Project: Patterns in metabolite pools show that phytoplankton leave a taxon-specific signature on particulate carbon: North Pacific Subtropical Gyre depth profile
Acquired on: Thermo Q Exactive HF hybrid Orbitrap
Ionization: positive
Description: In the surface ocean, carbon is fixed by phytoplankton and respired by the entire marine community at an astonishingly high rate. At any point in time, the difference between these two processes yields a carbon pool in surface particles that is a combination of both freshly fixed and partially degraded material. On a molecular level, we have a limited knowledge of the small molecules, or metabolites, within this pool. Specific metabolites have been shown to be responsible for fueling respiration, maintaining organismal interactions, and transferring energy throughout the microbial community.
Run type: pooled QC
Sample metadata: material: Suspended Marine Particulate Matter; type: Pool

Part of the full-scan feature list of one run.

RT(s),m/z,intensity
188,153.077,4.3e4
188,252.973,3.3e4
188,237.001,2.3e4
188,159.027,2.2e4
188,177.114,1.7e4
189,215.087,1.2e5
189,187.127,8.8e4
189,339.069,5.7e4
189,255.232,3.8e4
189,436.343,2.8e4
189,165.046,2.4e4
189,239.034,2.0e4
189,179.065,1.9e4
189,149.082,1.9e4
189,220.051,1.9e4
189,237.075,1.7e4
189,107.071,8.3e4
189,228.232,6.8e4
189,168.565,4.9e4
189,230.065,2.3e4
189,111.040,2.2e4
189,219.174,2.0e4
189,185.024,1.8e4
189,97.065,5.7e4
189,439.102,4.7e4
189,111.081,3.1e4
189,222.655,2.3e4
189,146.961,2.3e4
189,316.053,2.1e4
189,208.191,2.0e4
190,176.554,1.7e5
190,170.129,4.5e4
190,200.103,2.5e4
190,213.078,2.5e4
190,101.097,2.5e4
190,184.072,2.3e4
190,217.105,1.7e4
190,447.347,1.7e5
190,142.996,8.3e4
190,159.027,2.6e4
190,519.140,2.0e4
190,224.064,1.8e4
190,142.004,1.2e5
190,371.102,1.1e5
190,110.522,2.9e4
190,171.102,2.5e4
190,181.072,2.2e4
190,298.042,2.2e4
190,354.033,2.2e4
190,211.170,2.1e4
191,145.061,1.3e5
191,184.108,5.3e4
191,169.097,2.5e4
191,113.071,3.0e5
191,137.082,1.9e5
191,118.050,9.6e4
191,125.108,3.2e4
191,101.108,3.1e4
191,196.108,2.4e4
191,201.135,2.1e4
192,172.108,1.8e5
192,116.082,1.4e5
192,130.098,1.2e5
192,111.056,1.1e5
192,188.103,8.0e4
192,166.098,6.8e4
192,90.056,4.8e4
192,172.072,4.0e4
192,110.080,2.7e4
192,202.083,2.5e4
192,107.050,1.7e4
192,163.071,9.4e4
192,114.055,6.3e4
192,159.077,5.6e4
192,115.123,2.8e4
192,118.098,2.8e4
192,204.098,2.4e4
192,265.104,1.9e4
192,158.093,1.4e5
192,200.972,3.5e4
192,157.109,3.4e4
192,119.045,2.1e4
192,177.164,2.1e4
192,250.048,2.0e4
193,173.092,5.2e4
193,271.227,3.8e4
193,214.900,3.7e4
193,213.284,3.6e4
193,221.170,2.6e4
193,213.135,2.5e4
193,183.989,2.2e4
193,223.170,1.8e4
193,186.087,8.9e4
193,132.077,4.2e4
193,222.135,2.6e4
193,213.925,1.7e4
193,202.119,1.7e4
193,174.088,6.2e4
193,243.207,5.7e4
193,162.087,3.2e4
193,189.087,2.1e4
193,196.017,1.8e4
193,198.107,1.7e4
193,185.117,1.7e4
194,133.061,1.2e5
194,132.066,7.6e4
194,168.077,5.4e4
194,102.067,4.5e4
194,375.214,2.8e4
194,128.090,1.9e4
194,113.108,2.5e5
194,132.085,1.1e5
194,144.077,8.6e4
194,107.061,6.5e4
194,448.351,5.5e4
194,131.118,2.6e4
194,269.248,1.7e4
194,170.093,1.7e5
194,135.077,1.2e5
194,181.109,8.9e4
194,155.093,8.7e4
194,151.071,1.8e4
195,127.087,2.8e5
195,168.113,8.0e4
195,125.091,5.2e4
195,175.071,4.5e4
195,177.114,1.7e4
195,104.035,4.7e4
195,393.153,2.3e4
195,168.133,1.7e4
195,289.128,2.6e4
195,121.029,2.3e4
195,373.098,2.1e4
196,134.072,1.8e4
197,199.119,4.2e4
197,334.140,4.1e4
197,190.119,3.3e4
197,302.208,2.2e4
197,196.119,1.9e4
197,197.117,1.7e4
197,115.087,1.9e5
197,115.051,1.7e5
197,129.102,1.5e5
197,216.096,1.4e5
197,128.082,1.2e5
197,127.050,1.2e5
197,141.047,7.1e4
197,185.140,6.1e4
197,141.114,5.0e4
197,123.044,4.8e4
197,171.076,4.4e4
197,132.113,4.1e4
197,143.045,3.7e4
197,92.035,2.8e4
197,121.076,2.1e4
197,207.124,2.0e4
197,150.066,1.8e4
197,136.076,1.8e4
197,143.093,1.7e4
197,197.140,1.7e4
198,100.087,2.5e5
198,182.093,4.0e4
198,113.097,1.7e4
198,118.069,4.1e4
198,111.081,2.6e4
199,148.977,9.4e4
199,164.082,2.6e4
199,156.113,6.4e4
199,211.119,4.5e4
199,185.104,3.5e4
199,141.102,2.9e4
199,209.104,2.3e4
199,144.113,1.8e5
199,229.130,2.0e4
199,225.098,1.8e4
200,108.056,2.5e4
200,102.014,1.7e4
200,95.061,1.1e5
200,168.133,1.7e4
201,123.092,4.4e4
201,135.092,2.6e4
201,154.098,9.4e4
201,138.086,1.9e4
202,154.134,5.7e4
202,99.075,3.2e4
202,198.124,2.9e4
202,183.124,9.1e4
202,98.097,3.4e4
202,111.081,2.5e4
202,224.151,2.2e4
202,313.128,3.2e4
202,376.197,1.8e4
203,358.209,2.4e4
203,127.106,8.3e4
203,120.024,6.2e4
203,151.071,1.8e4
204,100.051,3.9e4
204,216.096,1.0e5
204,114.111,1.8e4
205,114.103,4.8e4
205,208.156,2.5e4
205,156.966,1.7e4
205,99.092,2.1e5
205,150.103,1.6e5
205,98.080,2.5e4
206,123.075,2.3e4
206,171.124,3.5e4
206,167.028,9.5e4
206,142.061,5.1e4
206,119.061,2.3e4
206,100.510,1.9e4
206,171.101,1.7e4
207,214.115,4.2e4
207,110.522,3.2e4
208,112.095,7.4e4
208,131.045,5.9e4
209,195.123,8.8e4
209,169.109,4.8e4
209,207.125,2.0e4
209,130.967,8.4e4
211,122.072,2.9e5
211,139.098,2.0e5
211,169.145,1.3e5
211,156.150,1.8e4
211,142.134,3.1e4
211,332.218,1.7e4
212,110.522,4.2e4
212,163.039,1.8e5
212,152.118,1.1e5
212,433.030,6.5e4
212,193.145,2.2e4
212,179.107,1.7e4
213,128.020,2.1e5
213,124.041,9.6e4
213,110.009,7.3e4
213,141.007,6.3e4
213,143.049,2.4e4
213,138.055,2.0e4
213,181.072,1.9e4
214,164.042,1.8e4
214,218.975,2.2e4
214,488.728,1.9e4
215,148.087,3.9e4
215,168.133,1.7e4
216,273.167,2.5e4
216,271.118,2.3e4
216,210.019,1.8e4
217,251.185,2.1e4
217,334.186,2.0e4
217,135.044,1.8e4
217,113.024,9.1e4
217,432.281,4.8e4
217,316.223,2.5e4
217,415.254,2.4e4
217,157.122,2.1e4
217,511.241,2.0e4
217,113.097,1.8e4
217,460.312,1.7e4
218,140.118,7.1e4
218,433.532,2.1e4
218,139.123,1.9e4
219,110.522,4.8e4
219,204.196,1.9e4
219,171.101,1.7e4
220,112.087,1.8e5
220,136.087,8.2e4
220,153.114,6.5e4
220,152.082,4.9e4
220,167.093,3.7e4
220,180.124,3.0e4
220,181.145,2.7e4
220,130.008,2.4e4
220,192.125,2.1e4
220,197.140,1.7e4
220,118.123,2.5e4
220,214.900,2.1e4
220,213.284,2.1e4
220,206.045,3.5e4
220,354.033,2.3e4
221,196.550,1.8e4
221,252.973,1.7e4
221,165.114,1.5e5
221,214.115,4.6e4
221,216.096,9.5e4
221,151.098,6.1e4
221,241.105,2.3e4
222,195.123,8.1e4
223,167.129,1.8e5
223,163.098,6.6e4
223,110.522,4.6e4
223,129.122,3.1e4
223,183.088,2.9e4
223,285.205,1.9e4
223,138.066,1.4e5
223,416.249,9.6e4
223,399.223,6.2e4
223,444.281,3.9e4
223,250.180,2.3e4
223,222.656,1.7e4
224,421.205,6.3e4
224,177.114,1.9e4
224,446.260,1.7e4
224,206.140,3.8e4
224,178.109,3.7e4
224,138.103,1.8e5
224,173.081,4.9e4
224,191.129,2.7e4
224,215.114,2.0e4
224,165.091,1.7e4
225,217.107,1.4e5
225,370.208,1.1e5
225,239.089,1.1e5
225,335.170,9.4e4
225,179.129,2.7e4
225,262.165,1.9e4
225,375.163,1.5e5
225,398.239,8.7e4
225,260.186,3.2e4
225,141.077,2.9e4
226,279.171,7.8e4
226,433.531,1.8e4
227,216.095,7.1e4
227,99.014,2.2e4
227,353.217,1.8e4
228,158.961,2.5e5
228,193.109,2.0e4
229,164.067,2.6e5
229,141.051,2.4e5
229,128.020,2.2e5
229,118.087,2.0e5
229,180.073,1.8e5
229,124.041,1.5e5
229,152.036,1.1e5
229,164.921,1.1e5
229,182.033,8.7e4
229,141.007,7.8e4
229,110.009,7.2e4
229,100.025,5.5e4
229,94.046,4.7e4
229,159.017,4.7e4
229,192.062,4.2e4
229,166.065,3.4e4
229,169.046,2.9e4
229,138.055,2.8e4
229,130.017,2.7e4
229,186.118,1.8e4
229,110.522,6.2e4
230,195.123,5.8e4
231,375.163,9.1e4
231,398.239,4.1e4
231,366.213,2.5e4
232,370.208,5.4e4
232,335.170,4.9e4
232,343.137,4.0e4
232,329.150,3.6e4
233,151.092,2.3e4
233,180.575,1.8e4
234,262.050,7.9e4
234,231.123,2.0e4
234,433.532,1.9e4
234,181.072,2.6e4
235,99.014,2.8e4
235,183.078,2.5e4
235,152.017,1.1e5
235,146.060,5.9e4
235,170.118,4.6e4
236,188.128,1.7e4
237,110.522,6.4e4
237,195.123,7.9e4
237,141.047,5.1e4
237,185.024,2.6e4
237,172.133,2.3e4
237,149.082,2.3e4
237,115.039,2.0e4
238,110.072,1.2e5
239,216.096,6.7e4
239,327.142,3.4e4
239,350.218,1.0e5
239,287.149,9.5e4
241,320.171,1.9e5
241,342.153,1.3e5
242,212.118,1.8e5
242,183.989,1.7e4
243,329.150,3.2e4
244,195.123,6.0e4
244,120.081,1.8e4
244,304.166,2.3e4
245,350.218,7.1e4
245,216.095,6.5e4
245,327.142,1.9e4
246,216.096,6.4e4
246,287.149,6.4e4
246,195.123,6.3e4
248,328.721,2.3e4
248,476.307,2.9e4
249,343.137,6.3e4
249,279.171,1.0e5
249,366.213,2.5e4
249,99.014,2.1e4
249,520.277,2.0e4
